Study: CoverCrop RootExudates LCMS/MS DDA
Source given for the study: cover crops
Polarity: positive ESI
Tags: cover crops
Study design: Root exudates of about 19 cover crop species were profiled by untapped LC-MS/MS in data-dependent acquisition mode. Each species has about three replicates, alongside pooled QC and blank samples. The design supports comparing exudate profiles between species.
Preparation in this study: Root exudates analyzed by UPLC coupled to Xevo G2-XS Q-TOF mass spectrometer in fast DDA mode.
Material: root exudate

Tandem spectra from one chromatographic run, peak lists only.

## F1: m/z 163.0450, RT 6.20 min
m/z 51.025(4) 77.039(100) 79.056(23) 91.061(6) 105.032(55) 105.040(25).

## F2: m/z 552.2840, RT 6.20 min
m/z 120.043(100) 120.051(46) 133.087(34) 134.066(37) 136.040(72) 170.094(38) 189.177(54) 190.168(32) 209.139(71) 229.055(45) 233.109(43) 245.089(49) 260.172(57) 281.181(55) 285.142(54) 301.230(46) 327.234(30) 329.144(30) 331.190(49) 344.068(32) 348.940(39) 378.178(32) 413.135(34) 421.137(30) 428.130(41) 434.215(32) 443.308(37) 475.948(44) 488.660(34) 489.739(60) 511.314(34) 513.311(30) 535.285(37) 535.353(34) 536.271(49).

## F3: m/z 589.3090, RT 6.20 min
m/z 124.083(32) 133.085(40) 139.067(53) 145.105(38) 152.075(56) 203.081(43) 218.133(38) 249.078(35) 257.079(100) 268.223(49) 299.100(38) 323.219(55) 332.105(39) 343.418(44) 355.146(35) 355.230(39) 387.206(55) 389.153(68) 390.661(43) 396.263(43) 418.311(37) 421.288(34) 423.370(35) 441.229(74) 446.346(35) 448.660(32) 483.331(59) 485.750(45) 492.872(39) 529.748(40) 536.759(47) 539.247(38) 549.247(72) 554.089(54) 566.747(51) 567.249(38).

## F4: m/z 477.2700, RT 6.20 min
m/z 73.032(92) 133.108(44) 135.120(80) 174.107(39) 175.116(39) 177.093(52) 177.139(49) 184.075(39) 221.131(39) 225.094(69) 238.100(100) 241.162(39) 243.118(51) 262.181(52) 280.163(59) 300.255(46) 331.201(44) 336.760(54) 351.054(59) 356.120(46) 368.152(59) 377.205(41) 381.063(46) 384.974(41) 400.113(54) 403.184(54) 403.245(59) 405.228(87) 413.200(41) 423.251(46) 431.742(48) 433.214(67) 437.217(67) 458.936(43) 469.271(49) 469.764(44).

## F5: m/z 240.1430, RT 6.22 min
m/z 67.054(8) 91.057(7) 109.099(8) 115.055(10) 123.079(8) 123.084(6) 137.094(13) 155.068(7) 157.085(9) 157.091(9) 158.094(25) 158.902(8) 170.109(11) 171.106(8) 179.108(17) 180.097(8) 181.059(7) 182.098(17) 183.103(19) 184.106(7) 184.117(10) 185.125(8) 195.100(8) 196.112(34) 197.117(17) 198.118(12) 198.128(10) 210.129(90) 211.135(57) 212.141(8) 224.141(20) 225.131(9) 225.152(100) 226.115(9) 226.151(19) 240.140(23).

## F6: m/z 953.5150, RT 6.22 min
m/z 137.110(6) 279.093(1) 504.303(1) 563.284(1) 572.364(2) 647.359(2) 648.346(2) 722.852(3) 736.413(2) 739.221(1) 747.257(2) 770.078(1) 772.987(1) 775.047(2) 776.002(1) 787.417(1) 810.344(2) 841.988(2) 863.121(1) 865.316(1) 867.156(3) 871.812(2) 881.856(2) 884.728(1) 890.956(1) 893.416(1) 904.975(1) 908.513(2) 913.438(1) 918.221(2) 929.503(2) 933.755(1) 936.108(2) 937.336(3) 944.848(2) 953.518(100).

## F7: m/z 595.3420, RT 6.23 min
m/z 134.058(42) 177.052(27) 189.165(98) 201.167(100) 215.157(52) 217.159(26) 240.869(33) 254.107(31) 255.200(26) 301.200(27) 314.069(35) 334.166(66) 375.148(63) 382.171(30) 389.142(67) 389.158(68) 389.173(34) 391.223(37) 393.208(55) 394.144(26) 401.197(48) 425.291(43) 427.224(59) 478.128(36) 480.867(48) 508.324(30) 515.229(29) 515.250(37) 525.129(27) 539.354(31) 549.102(27) 554.249(26) 560.302(29) 578.305(49).

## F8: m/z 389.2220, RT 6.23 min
m/z 96.091(31) 112.115(52) 134.052(50) 139.039(44) 161.102(39) 164.130(35) 167.122(35) 237.088(31) 243.158(30) 269.121(39) 279.144(46) 281.225(30) 287.180(37) 289.193(46) 290.178(44) 307.209(47) 308.199(100) 308.212(34) 317.191(31) 317.221(40) 330.182(51) 372.297(46) 380.204(32) 389.216(83).

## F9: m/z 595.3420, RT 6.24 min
m/z 96.052(53) 111.089(45) 133.087(43) 167.073(55) 187.141(47) 189.141(80) 191.150(33) 248.059(33) 271.214(35) 290.157(68) 315.207(57) 384.187(32) 393.155(36) 414.300(30) 444.748(46) 447.262(35) 448.251(53) 464.153(30) 464.679(29) 471.352(30) 498.337(57) 522.902(50) 531.859(50) 547.221(68) 554.749(45) 555.750(42) 559.289(43) 562.516(30) 573.790(71) 577.314(30) 577.360(100) 579.219(35).

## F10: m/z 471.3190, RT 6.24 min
m/z 89.062(23) 103.072(19) 107.086(34) 121.105(30) 133.102(22) 137.034(21) 145.104(60) 147.119(50) 159.117(39) 163.151(24) 174.053(30) 175.081(21) 175.149(52) 187.148(56) 189.168(20) 205.165(37) 215.145(34) 223.167(41) 233.155(83) 259.194(24) 290.174(20) 326.306(22) 345.186(43) 367.257(35) 413.298(100) 414.305(48) 418.321(30) 423.320(23) 425.354(29) 435.319(40) 441.324(23) 442.342(22) 453.338(39) 454.318(27) 454.345(29) 471.322(81).

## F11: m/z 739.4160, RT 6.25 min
m/z 85.032(10) 129.055(9) 143.107(11) 145.046(5) 147.066(8) 147.076(6) 197.990(5) 252.181(5) 253.190(23) 253.203(13) 254.210(7) 271.205(31) 271.240(5) 302.136(5) 309.123(8) 395.294(6) 413.306(7) 432.327(5) 436.335(10) 574.246(7) 579.314(20) 579.337(6) 580.310(10) 580.332(8) 611.464(6) 618.356(5) 636.636(5) 663.350(10) 663.370(12) 664.393(5) 687.240(6) 696.291(5) 703.390(7) 721.415(100) 722.423(41) 739.426(38).

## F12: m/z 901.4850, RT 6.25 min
m/z 271.220(5) 395.306(4) 431.319(9) 593.367(11) 721.414(37) 722.412(10) 722.440(12) 739.429(100) 740.430(54).

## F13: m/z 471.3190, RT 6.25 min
m/z 103.075(20) 131.092(15) 145.100(24) 145.107(13) 147.120(21) 159.118(16) 161.130(11) 163.151(16) 175.150(19) 177.128(15) 177.168(13) 185.132(14) 187.118(17) 187.142(26) 187.152(14) 205.160(100) 206.159(18) 223.173(22) 223.183(14) 224.177(13) 225.168(12) 233.154(57) 235.173(20) 257.200(14) 285.220(14) 297.214(12) 322.167(11) 345.174(23) 389.164(14) 395.230(19) 413.302(54) 413.320(23) 414.314(47) 423.347(12) 441.342(14) 453.338(92).

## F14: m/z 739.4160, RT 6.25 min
m/z 129.048(5) 129.060(7) 147.065(31) 169.102(7) 169.130(5) 175.041(5) 231.083(6) 253.197(44) 271.203(17) 271.214(13) 273.105(5) 279.116(5) 382.216(5) 413.310(11) 418.013(8) 419.311(7) 431.286(5) 432.333(7) 464.166(6) 523.756(6) 528.061(6) 557.145(5) 579.322(28) 580.307(10) 638.557(7) 662.063(5) 663.368(11) 663.387(10) 663.416(7) 664.379(13) 688.397(13) 694.361(8) 721.374(7) 721.416(100) 722.423(28) 739.420(55).

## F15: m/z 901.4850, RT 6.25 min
m/z 151.073(8) 218.036(6) 271.214(5) 298.078(5) 395.293(6) 413.301(8) 431.321(14) 436.219(5) 523.154(4) 579.313(8) 620.309(7) 663.371(5) 721.407(19) 721.434(16) 722.434(10) 737.431(4) 739.428(100) 740.434(44) 857.181(5) 901.486(14).

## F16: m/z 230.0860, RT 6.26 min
m/z 128.059(4) 128.067(19) 129.070(26) 143.087(8) 154.066(8) 155.072(6) 155.082(9) 168.078(5) 170.095(6) 184.077(8) 188.104(8) 193.089(6) 194.101(7) 197.085(14) 200.068(4) 212.107(100) 213.102(6) 213.115(13) 215.099(8).

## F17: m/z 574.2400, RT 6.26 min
m/z 131.083(25) 135.115(17) 151.063(100) 152.065(17) 152.074(29) 173.129(15) 187.150(15) 257.061(20) 274.217(23) 277.011(43) 317.216(16) 334.077(16) 336.167(16) 351.667(27) 353.195(30) 365.172(17) 373.167(15) 380.098(34) 407.114(18) 411.206(19) 411.713(49) 458.759(16) 462.022(15) 463.750(15) 475.313(38) 477.229(19) 484.730(18) 486.173(24) 492.237(22) 493.314(16) 515.280(20) 527.177(22) 529.280(15) 553.249(20) 553.747(32) 553.774(25).

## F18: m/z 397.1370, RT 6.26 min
m/z 109.027(9) 113.117(7) 119.093(12) 129.073(15) 131.086(8) 133.104(27) 136.054(14) 139.038(8) 145.037(9) 175.124(10) 179.125(12) 192.065(11) 233.206(9) 234.082(12) 239.134(7) 240.005(9) 253.107(16) 255.070(8) 265.124(7) 269.155(11) 274.144(7) 274.158(47) 290.060(10) 299.203(12) 309.167(8) 312.985(7) 316.203(8) 324.235(21) 327.296(7) 334.215(16) 350.237(9) 355.200(10) 356.304(13) 357.204(100) 357.254(7) 379.177(9).

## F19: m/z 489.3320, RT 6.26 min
m/z 107.088(48) 114.072(44) 121.107(36) 123.114(35) 147.125(31) 160.122(50) 173.131(30) 223.178(38) 247.170(36) 257.186(32) 261.211(61) 267.217(36) 289.073(29) 299.048(66) 315.233(26) 335.126(29) 359.262(41) 373.207(56) 377.283(45) 392.188(46) 413.310(81) 414.298(35) 414.320(26) 418.324(48) 423.323(90) 425.232(27) 425.795(26) 427.229(29) 441.327(42) 441.344(97) 442.343(34) 450.100(36) 453.333(47) 459.290(28) 471.340(100) 471.364(96).

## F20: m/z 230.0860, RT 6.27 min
m/z 91.056(4) 105.070(5) 115.053(7) 119.086(6) 127.055(7) 128.061(25) 129.070(14) 130.071(5) 143.084(17) 155.081(6) 168.082(9) 169.090(7) 182.061(8) 184.075(5) 184.083(8) 188.111(8) 188.118(9) 194.095(7) 197.088(14) 212.108(100) 213.110(11) 215.093(6).

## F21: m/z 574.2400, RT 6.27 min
m/z 120.047(90) 121.068(47) 121.107(33) 133.054(56) 134.061(41) 134.071(76) 151.066(100) 152.067(42) 152.074(57) 152.120(31) 205.121(38) 256.186(32) 283.147(47) 291.116(40) 304.098(51) 331.183(67) 335.067(31) 335.104(31) 380.798(30) 382.667(31) 408.958(51) 414.324(40) 452.210(29) 453.293(31) 475.270(33) 485.279(53) 488.212(32) 491.241(31) 493.733(43) 504.712(37) 556.139(35) 557.234(33) 557.315(40) 557.371(35) 560.079(66) 574.240(93).

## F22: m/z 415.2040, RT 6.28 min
m/z 58.069(7) 86.098(7) 99.087(4) 132.083(15) 143.092(8) 146.108(7) 149.103(9) 171.152(9) 188.071(7) 189.100(10) 217.091(6) 217.101(8) 217.112(5) 218.105(4) 219.135(5) 256.179(34) 256.189(32) 278.172(5) 284.186(7) 302.146(5) 305.214(4) 307.239(5) 312.170(28) 312.183(13) 313.166(5) 313.178(11) 314.193(9) 317.199(5) 327.173(5) 330.179(6) 331.196(4) 374.121(7) 375.216(94) 387.182(100) 387.211(4) 415.203(12).

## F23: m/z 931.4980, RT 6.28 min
m/z 104.049(1) 105.056(1) 108.084(1) 110.079(1) 127.044(1) 133.052(1) 134.053(1) 134.064(3) 151.063(13) 151.069(6) 152.070(14) 152.078(6) 153.072(1) 440.325(2) 440.348(1) 441.324(1) 572.373(1) 638.405(3) 663.433(1) 770.437(2) 807.293(1) 860.493(1) 914.505(1) 931.493(100).

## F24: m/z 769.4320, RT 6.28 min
m/z 105.063(2) 133.054(3) 134.060(8) 151.063(38) 152.071(49) 153.074(2) 769.442(100).

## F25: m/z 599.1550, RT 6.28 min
m/z 109.033(14) 133.104(8) 154.092(7) 204.077(6) 230.056(6) 239.159(19) 271.108(6) 279.163(19) 288.202(7) 292.195(6) 311.102(7) 311.208(9) 321.170(7) 331.078(8) 351.160(7) 395.691(6) 399.807(7) 411.121(7) 411.664(6) 443.009(9) 452.063(7) 452.221(6) 452.445(6) 453.116(100) 453.129(31) 454.119(11) 462.182(11) 465.671(8) 477.126(15) 477.144(26) 480.919(7) 529.270(8) 559.325(16) 564.301(13) 575.761(12) 581.273(12).

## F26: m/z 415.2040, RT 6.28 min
m/z 114.096(6) 117.057(7) 127.042(4) 132.082(4) 165.084(4) 167.074(6) 171.143(6) 171.150(4) 183.159(5) 189.097(6) 189.107(9) 199.097(8) 217.105(12) 217.113(5) 238.155(10) 256.180(35) 257.190(6) 284.186(6) 289.222(7) 312.170(100) 313.172(16) 327.166(5) 330.185(12) 334.850(7) 357.205(6) 358.215(5) 358.230(6) 374.118(4) 375.204(27) 375.218(61) 387.186(54) 387.214(6) 397.228(6).

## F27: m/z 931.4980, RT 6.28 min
m/z 104.050(1) 134.059(2) 151.063(12) 151.174(1) 152.072(10) 153.072(1) 153.080(1) 189.079(1) 389.281(1) 422.324(1) 440.323(1) 440.344(1) 441.349(1) 458.336(1) 638.406(3) 924.224(1) 931.492(100).

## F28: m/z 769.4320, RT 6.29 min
m/z 133.054(4) 134.059(6) 134.067(3) 151.064(42) 152.071(51) 153.075(2) 769.441(100).

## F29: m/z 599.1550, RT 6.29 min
m/z 134.063(20) 151.076(13) 209.132(22) 247.174(13) 249.058(16) 251.133(16) 252.101(46) 258.069(14) 261.142(16) 263.144(16) 305.189(25) 327.657(17) 359.131(13) 377.178(22) 387.336(16) 413.187(16) 423.202(16) 437.677(14) 453.111(100) 453.129(43) 454.110(51) 466.683(13) 476.716(14) 477.124(14) 477.148(27) 477.351(24) 497.119(23) 500.210(28) 508.047(19) 550.946(23) 559.293(17) 563.333(15) 565.107(16) 569.253(15) 581.290(13) 597.418(17).

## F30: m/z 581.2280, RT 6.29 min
m/z 134.057(15) 151.064(100) 152.071(27) 195.156(16) 196.097(21) 231.137(17) 245.065(36) 257.064(20) 257.117(15) 303.055(15) 333.049(15) 342.253(17) 348.080(14) 352.155(17) 360.155(15) 366.192(18) 391.274(16) 395.172(17) 404.205(37) 443.226(17) 470.734(21) 476.209(22) 476.709(39) 477.239(18) 485.726(29) 495.104(21) 496.033(28) 500.215(72) 500.721(42) 504.342(28) 518.318(18) 541.129(17) 558.736(14) 559.259(22) 564.357(18) 565.140(18).
